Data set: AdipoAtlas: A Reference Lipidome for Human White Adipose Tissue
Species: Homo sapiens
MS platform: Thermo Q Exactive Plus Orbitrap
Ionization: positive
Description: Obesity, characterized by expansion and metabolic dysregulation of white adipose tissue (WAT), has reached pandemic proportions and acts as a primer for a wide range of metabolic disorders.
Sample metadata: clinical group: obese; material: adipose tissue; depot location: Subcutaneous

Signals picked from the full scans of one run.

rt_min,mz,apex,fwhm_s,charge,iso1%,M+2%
4.65,199.006,2.7e5,14,-,-,-
4.65,640.464,2.6e5,5,1,26,-
4.66,760.506,3.5e5,30,-,-,-
4.67,176.983,1.0e6,125,-,-,-
4.67,408.252,9.7e5,51,-,-,-
4.67,217.012,2.5e5,35,-,-,-
4.69,326.181,5.2e5,8,-,-,-
4.69,432.311,2.9e5,18,-,-,-
4.70,699.931,4.7e5,37,-,-,-
4.70,331.137,2.6e5,7,-,-,-
4.71,177.981,2.3e6,132,-,-,-
4.71,166.052,6.7e5,115,-,-,-
4.71,282.191,4.7e5,5,-,-,-
4.71,203.070,4.2e5,97,-,-,-
4.72,160.987,3.5e5,72,-,-,-
4.72,300.024,4.3e5,108,-,-,-
4.72,702.409,3.0e5,16,-,-,-
4.73,698.457,1.3e6,48,-,-,-
4.73,698.958,4.8e5,47,-,-,-
4.73,199.006,2.8e5,5,-,-,-
4.73,198.997,2.3e5,4,-,-,-
4.74,163.969,3.9e5,70,-,-,-
4.74,374.327,2.7e5,6,1,30,-
4.75,214.095,4.1e5,19,-,-,-
4.75,160.974,4.0e5,92,-,-,-
4.76,612.432,7.0e5,6,1,39,-
4.76,644.109,2.7e5,5,-,-,-
4.77,218.010,4.5e5,50,-,-,-
4.77,179.978,3.8e5,120,-,-,-
4.77,532.315,2.9e5,45,2,66,-
4.78,446.252,3.0e5,21,-,-,-
4.79,455.260,1.2e6,11,-,-,-
4.79,403.740,5.0e5,15,-,-,-
4.79,279.932,3.4e5,91,-,-,-
4.79,191.980,2.9e5,103,-,-,-
4.81,201.072,2.3e6,112,-,-,-
4.81,392.749,7.1e5,14,2,45,-
4.81,200.043,6.3e5,106,-,-,-
4.81,748.000,4.5e5,45,-,-,-
4.81,193.005,2.4e5,79,-,-,-
4.82,217.050,2.2e6,101,-,-,-
4.82,164.967,6.7e5,125,-,-,-
4.82,274.975,5.0e5,84,-,-,-
4.82,160.971,4.6e5,101,-,-,-
4.82,205.039,3.6e5,100,-,-,-
4.82,183.077,3.5e5,32,-,-,-
4.82,761.007,3.2e5,39,-,-,-
4.82,785.494,2.7e5,8,-,-,-
4.83,297.942,4.4e5,88,-,-,-
4.83,510.302,3.0e5,29,-,-,-
4.84,747.498,6.2e5,39,-,-,-
4.84,537.275,4.7e5,11,-,-,-
4.85,297.991,1.0e6,96,-,-,-
4.85,185.059,6.4e5,106,-,-,-
4.85,515.293,5.7e5,11,-,-,-
4.85,205.994,5.3e5,118,-,-,-
4.85,784.490,5.3e5,13,-,-,-
4.85,184.003,4.8e5,72,-,-,-
4.85,868.512,4.1e5,15,1,35,-
4.85,240.066,2.7e5,8,-,-,-
4.85,456.264,2.6e5,11,-,-,-
4.85,663.782,2.4e5,17,-,-,-
4.85,435.261,2.4e5,13,-,-,-
4.85,361.245,2.3e6,15,-,-,-
4.85,201.997,7.5e5,172,-,-,-
4.85,282.014,5.1e5,108,-,-,-
4.85,222.055,4.2e5,3,-,-,-
4.85,450.322,3.5e5,16,-,-,-
4.85,483.744,2.5e5,3,-,-,-
4.86,193.986,1.2e6,130,-,-,-
4.87,210.029,3.1e5,112,-,-,-
4.88,445.751,6.8e5,14,-,-,-
4.88,362.248,5.2e5,13,-,-,-
4.88,201.002,3.0e5,32,-,-,-
4.89,584.401,2.1e6,7,1,31,7
4.89,589.356,3.6e5,7,1,37,-
4.89,634.765,3.1e5,8,-,-,-
4.89,664.116,2.6e5,10,-,-,-
4.89,359.229,2.6e5,11,-,-,-
4.90,218.010,4.0e5,51,-,-,-
4.90,408.754,3.7e5,52,-,-,-
4.91,434.760,4.2e5,20,-,-,-
4.91,245.188,4.1e5,7,-,-,-
4.91,173.140,3.3e5,5,-,-,-
4.91,163.967,2.8e5,79,-,-,-
4.92,302.196,8.6e5,16,-,-,-
4.92,316.002,4.1e5,94,-,-,-
4.92,201.976,3.5e5,86,-,-,-
4.93,155.154,2.1e6,6,1,11,-
4.93,399.247,1.4e6,11,2,44,-
4.93,185.022,3.4e5,92,-,-,-
4.94,733.984,1.2e6,40,1,17,-
4.94,320.958,1.1e6,99,-,-,-
4.94,151.098,5.2e5,13,-,-,-
4.94,153.114,4.2e5,7,-,-,-
4.95,174.957,3.4e5,88,-,-,-
4.95,317.960,3.1e5,90,-,-,-
4.95,165.966,2.8e5,79,-,-,-
4.96,214.095,3.6e5,10,-,-,-
4.97,218.975,2.9e5,87,-,-,-
4.97,734.485,5.6e5,39,-,-,-
4.97,735.960,2.5e5,18,2,69,-
4.99,182.032,9.1e5,100,-,-,-
4.99,421.752,4.6e5,48,-,-,-
4.99,683.438,3.2e5,19,2,63,-
4.99,339.018,2.7e5,17,-,-,-
4.99,748.501,2.4e5,38,-,-,-
5.00,719.968,2.6e6,46,-,-,-
5.00,323.040,3.2e5,52,-,-,-
5.02,333.214,1.9e6,13,1,18,-
5.02,782.519,3.8e5,23,-,-,-
5.03,733.482,1.4e6,43,-,-,-
5.03,235.013,6.7e5,105,-,-,-
5.03,364.197,2.8e5,10,-,-,-
5.04,214.084,4.3e5,21,-,-,-
5.04,193.002,2.5e5,113,-,-,-
5.06,256.965,6.6e5,105,-,-,-
5.08,430.767,6.3e5,46,-,-,-
5.09,170.081,4.3e5,8,-,-,-
5.09,214.085,3.9e5,17,-,-,-
5.10,214.095,3.7e5,9,-,-,-
5.10,485.656,3.1e5,9,-,-,-
5.10,184.065,2.9e5,103,-,-,-
5.12,721.944,4.3e5,40,-,-,-
5.12,236.986,2.5e5,71,-,-,-
5.14,422.253,2.3e5,42,-,-,-
5.15,200.023,5.2e5,105,-,-,-
5.15,720.971,5.0e5,39,-,-,-
5.15,722.446,3.5e5,37,1,25,-
5.15,198.997,2.4e5,32,-,-,-
5.16,755.997,9.7e5,44,2,48,-
5.16,724.422,3.2e5,27,1,41,-
5.17,163.098,3.7e5,8,-,-,-
5.20,720.470,1.3e6,46,-,-,-
5.20,656.458,4.2e5,6,1,33,-
5.20,554.328,2.7e5,45,-,-,-
5.21,430.265,1.4e6,56,-,-,-
5.21,783.020,2.6e5,26,-,-,-
5.22,353.084,2.6e5,111,-,-,-
5.23,769.511,5.4e5,39,2,76,-
5.23,424.278,5.2e5,13,2,28,-
5.25,423.777,2.2e6,11,1,7,-
5.25,298.150,1.3e6,6,1,16,-
5.25,214.084,4.4e5,8,-,-,-
5.25,153.114,3.5e5,4,-,-,-
5.25,151.098,3.3e5,6,-,-,-
5.26,313.285,2.4e5,5,-,-,-
5.27,303.105,8.4e5,7,1,15,-
5.27,214.085,4.2e5,12,-,-,-
5.27,425.753,3.3e5,12,2,51,-
5.27,414.762,2.8e5,11,-,-,-
5.28,465.788,2.9e6,16,-,-,-
5.28,321.290,9.7e5,6,1,17,-
5.28,828.516,2.5e5,11,-,-,-
5.29,467.764,4.8e5,16,-,-,-
5.30,214.085,4.5e5,4,-,-,-
5.31,214.095,4.2e5,19,-,-,-
5.32,581.301,3.3e5,9,-,-,-
5.32,198.997,2.3e5,10,-,-,-
5.34,201.002,2.3e5,24,-,-,-
5.35,628.427,1.1e6,7,1,30,7
5.35,755.495,1.1e6,46,-,-,-
5.35,499.287,9.0e5,9,-,-,-
5.35,559.319,3.5e5,9,1,26,-
5.35,454.756,2.5e5,24,2,54,-
5.36,792.026,3.3e5,32,-,-,-
5.36,705.451,2.7e5,12,-,-,-
5.36,633.383,2.3e5,6,-,-,-
5.36,208.133,2.8e5,6,-,-,-
5.36,431.268,2.3e5,41,-,-,-
5.38,468.265,2.3e5,11,-,-,-
5.40,421.260,9.9e5,8,2,52,-
5.40,743.958,3.5e5,23,1,48,-
5.41,427.390,1.4e6,5,1,25,-
5.41,425.374,5.2e5,6,1,31,-
5.42,214.096,2.9e5,5,-,-,-
5.43,453.281,2.8e5,37,-,-,-
5.47,452.278,1.9e6,50,2,47,-
5.47,239.106,3.5e5,11,-,-,-
5.47,746.435,2.6e5,25,-,-,-
5.48,466.330,1.9e6,9,1,24,-
5.48,443.765,4.4e5,20,-,-,-
5.48,500.666,3.9e5,32,3,61,-
5.49,153.114,1.1e6,3,-,-,-
5.49,151.098,8.6e5,3,-,-,-
5.49,165.114,5.7e5,5,-,-,-
5.49,214.085,4.3e5,12,-,-,-
5.49,163.098,3.8e5,4,-,-,-
5.49,178.109,3.3e5,5,-,-,-
5.49,804.532,2.5e5,29,2,91,-
5.49,198.997,2.4e5,14,-,-,-
5.49,777.508,9.0e5,39,-,-,-
5.49,177.055,7.2e5,128,-,-,-
5.50,247.144,2.1e6,5,1,15,-
5.50,178.134,1.3e6,6,1,13,9
5.50,464.314,1.3e6,9,-,-,-
5.50,194.118,2.6e5,7,-,-,-
5.50,188.071,2.5e5,5,-,-,-
5.51,176.023,2.6e6,12,-,-,-
5.53,465.317,3.4e5,9,-,-,-
5.55,399.358,1.9e6,5,1,24,-
5.55,189.074,2.5e5,34,-,-,-
5.55,524.351,3.3e5,33,-,-,-
5.57,298.150,2.3e6,6,1,11,-
5.57,519.043,3.0e5,5,3,74,-
5.58,303.105,1.6e6,5,1,12,-
5.58,172.133,3.5e5,8,-,-,-
5.58,460.280,2.5e5,8,-,-,-
5.59,199.189,9.2e5,317,-,-,-
5.59,153.114,4.5e5,4,-,-,-
5.59,500.331,4.4e5,31,-,-,-
5.60,741.981,2.5e6,44,2,48,-
5.60,661.529,5.0e5,12,1,46,-
5.60,791.524,4.0e5,28,-,-,-
5.61,170.129,5.1e5,192,-,-,-
5.61,744.459,2.9e5,23,-,-,-
5.61,214.097,2.4e5,3,-,-,-
5.62,214.085,4.5e5,9,-,-,-
5.62,158.081,4.2e5,29,-,-,-
5.63,158.154,1.8e6,128,-,-,-
5.67,778.512,3.8e5,39,-,-,-
5.67,700.485,2.3e5,7,-,-,-
5.68,445.289,2.5e6,8,2,37,-
5.68,153.114,3.1e5,2,-,-,-
5.69,446.292,3.5e5,7,-,-,-
5.69,393.309,3.4e5,5,1,26,-
5.69,530.325,3.2e5,7,-,-,-
5.72,196.052,9.7e5,6,1,9,-
5.72,194.054,9.0e5,6,-,-,-
5.73,526.294,4.5e5,8,1,31,-
5.74,202.180,3.7e5,7,-,-,-
5.76,176.023,2.2e6,5,-,-,-
5.76,214.084,4.3e5,9,-,-,-
5.77,528.309,3.1e5,8,1,36,-
5.78,487.801,1.4e6,9,2,31,-
5.78,672.453,8.2e5,5,1,43,-
5.78,524.275,3.3e5,8,-,-,-
5.78,489.777,2.4e5,8,2,48,-
5.79,184.145,6.0e5,130,-,-,-
5.79,465.778,3.7e5,22,-,-,-
5.79,317.259,2.6e5,5,-,-,-
5.80,214.095,4.3e5,12,-,-,-
5.81,482.324,1.9e6,9,1,27,-
5.81,200.005,1.8e6,13,-,-,-
5.81,363.192,6.7e5,6,1,20,-
5.81,515.676,3.5e5,23,-,-,-
5.82,763.493,2.4e6,34,2,81,-
5.82,480.309,1.6e6,9,1,33,-
5.82,224.128,1.4e6,6,-,-,-
5.82,151.098,4.1e5,4,-,-,-
5.82,153.114,3.8e5,4,-,-,-
5.82,504.308,3.3e5,5,-,-,-
5.82,734.485,2.8e5,8,-,-,-
5.82,727.464,2.3e5,9,-,-,-
5.83,486.346,4.1e5,7,-,-,-
5.84,509.335,4.1e5,8,-,-,-
5.84,548.370,2.4e5,21,-,-,-
5.85,262.060,6.8e5,7,-,-,-
5.85,215.089,5.3e5,147,-,-,-
5.85,285.026,3.4e5,7,-,-,-
5.86,240.232,4.9e5,5,-,-,-
5.86,209.040,4.2e5,6,-,-,-
5.86,539.360,3.6e5,13,3,50,-
5.87,365.278,1.2e6,5,1,26,-
5.87,203.032,6.5e5,7,-,-,-
5.87,381.252,3.5e5,5,-,-,-
5.87,753.614,9.0e5,6,1,45,12
5.87,778.010,8.2e5,41,-,-,-
5.87,515.341,6.1e5,26,-,-,-
5.87,800.023,5.6e5,19,-,-,-
5.87,210.134,3.8e5,5,-,-,-
5.87,764.997,3.6e5,29,-,-,-
5.87,443.273,3.6e5,16,-,-,-
5.87,475.294,3.3e5,23,-,-,-
5.87,244.049,2.9e5,8,-,-,-
5.87,361.012,2.5e5,6,-,-,-
5.88,203.023,2.8e5,6,-,-,-
5.89,183.062,2.8e6,10,-,-,-
5.89,478.293,9.8e5,8,1,28,-
5.89,813.537,3.2e5,18,2,89,-
5.89,800.525,2.7e5,19,-,-,-
5.90,474.793,9.3e5,25,-,-,-
5.90,286.311,3.2e5,5,1,25,-
5.90,533.719,2.4e5,6,-,-,-
5.91,214.095,3.7e5,9,-,-,-
5.92,214.086,3.8e5,10,-,-,-
5.93,474.291,2.2e6,26,-,-,-
5.93,176.023,2.1e6,8,-,-,-
5.93,786.008,1.2e6,12,2,51,-
5.93,496.806,4.2e5,7,-,-,-
5.93,524.685,2.6e5,33,-,-,-
5.93,534.053,2.5e5,6,-,-,-
5.93,324.207,2.9e5,60,-,-,-
5.95,785.506,1.5e6,11,-,-,-
5.95,454.293,9.0e5,7,1,23,-
5.95,496.304,8.7e5,7,1,15,-
5.95,529.682,6.2e5,11,3,85,-
5.95,543.313,4.7e5,5,-,-,-
5.95,539.026,4.0e5,16,-,-,-
5.95,787.010,2.4e5,15,-,-,-
5.96,799.521,5.9e5,20,-,-,-
5.98,467.302,3.4e5,6,2,52,-
5.98,214.096,3.3e5,5,-,-,-
5.99,302.196,2.7e5,5,-,-,-
6.00,342.176,1.1e6,4,1,12,-
6.00,476.769,5.6e5,3,-,-,-
6.00,721.944,3.6e5,3,2,84,-
6.00,531.669,3.4e5,2,-,-,-
6.00,198.989,1.8e6,3,-,-,-
6.00,347.132,1.2e6,4,1,13,-
6.00,245.079,8.4e5,6,-,-,-
6.00,365.278,7.3e5,5,-,-,-
6.00,765.970,5.7e5,3,2,81,-
6.00,171.099,5.3e5,6,-,-,-
6.00,239.978,4.8e5,3,-,-,-
6.00,218.937,4.5e5,2,-,-,-
6.00,501.260,4.5e5,3,-,-,-
6.00,162.907,3.9e5,3,-,-,-
6.00,492.255,3.9e5,3,-,-,-
6.00,206.028,3.6e5,2,-,-,-
6.00,199.949,3.4e5,2,-,-,-
6.00,153.064,3.3e5,4,-,-,-
6.00,769.450,3.2e5,3,-,-,-
6.00,165.001,3.1e5,3,-,-,-
6.00,489.777,3.0e5,4,2,43,-
6.00,787.984,3.0e5,3,-,-,-
6.00,338.968,2.8e5,3,-,-,-
6.00,516.993,2.6e5,3,-,-,-
6.01,247.004,1.7e6,3,-,-,-
6.01,157.084,1.0e6,5,-,-,-
6.01,164.921,9.2e5,3,-,-,-
6.01,209.040,8.5e5,3,-,-,-
6.01,198.951,7.0e5,3,-,-,-
6.01,174.014,5.5e5,2,-,-,-
6.01,304.965,5.2e5,2,-,-,-
6.01,189.074,4.9e5,4,-,-,-
6.01,185.115,4.8e5,3,-,-,-
6.01,299.183,3.9e5,4,-,-,-
6.01,185.959,3.2e5,2,-,-,-
6.01,258.963,3.1e5,3,-,-,-
6.02,244.954,2.3e6,3,-,-,-
6.02,329.007,1.2e6,5,-,-,-
6.02,282.950,1.1e6,4,-,-,-
6.02,468.972,1.0e6,6,-,-,-
6.02,353.976,8.8e5,4,-,-,-
6.02,246.951,8.8e5,3,-,-,-
6.02,281.952,7.3e5,3,-,-,-
6.02,326.957,6.5e5,3,-,-,-
6.02,189.970,6.3e5,3,-,-,-
6.02,184.889,5.8e5,3,-,-,-
6.02,348.895,5.6e5,2,-,-,-
6.02,173.079,5.1e5,4,-,-,-
6.02,266.892,4.7e5,2,-,-,-
6.02,474.993,4.6e5,4,-,-,-
6.02,246.924,4.0e5,3,-,-,-
6.02,285.949,3.5e5,2,-,-,-
6.02,243.938,3.4e5,2,-,-,-
6.02,200.947,2.6e5,4,-,-,-
6.02,161.019,2.3e5,2,-,-,-
6.03,362.957,2.2e6,5,-,-,-
6.03,271.973,1.7e6,4,-,-,-
6.03,366.976,1.3e6,7,-,-,-
6.03,435.979,1.3e6,3,-,-,-
6.03,727.957,1.2e6,4,-,-,-
6.03,490.963,1.2e6,5,-,-,-
6.03,364.953,1.0e6,5,-,-,-
6.03,517.982,9.8e5,13,-,-,-
6.03,408.960,9.2e5,9,-,-,-
6.03,544.984,8.0e5,3,-,-,-
6.03,552.961,6.9e5,2,-,-,-
6.03,319.078,6.3e5,3,-,-,-
6.03,392.990,6.3e5,4,-,-,-
6.03,446.956,5.9e5,3,-,-,-
6.04,900.968,2.1e6,4,1,31,-
6.04,448.979,1.4e6,7,-,-,-
6.04,526.964,1.1e6,6,-,-,-
6.04,369.113,1.1e6,5,-,-,-
6.04,502.981,1.0e6,12,-,-,-
6.04,534.638,7.9e5,4,-,-,-
6.04,411.010,7.1e5,15,-,-,-
6.04,556.997,5.9e5,2,-,-,-
6.04,724.923,5.8e5,4,-,-,-
6.05,340.057,1.9e6,13,-,-,-
6.05,514.984,1.7e6,8,-,-,-
6.05,882.986,1.6e6,9,-,-,-
6.05,759.981,1.5e6,6,2,55,-
6.05,736.962,1.4e6,12,-,-,-
6.05,800.982,1.2e6,8,-,-,-
6.05,809.961,1.1e6,3,-,-,-
6.05,269.024,8.4e5,9,-,-,-
6.05,269.041,7.3e5,2,-,-,-
6.05,187.005,6.1e5,3,-,-,-
6.06,708.490,2.3e6,4,-,-,-
6.06,186.990,2.0e6,6,-,-,-
6.06,530.982,1.5e6,4,-,-,-
6.06,995.501,1.3e6,9,2,68,-
6.06,253.975,1.2e6,5,-,-,-
6.06,427.991,1.0e6,6,-,-,-
6.06,345.988,9.1e5,5,-,-,-
6.06,572.967,7.6e5,4,-,-,-
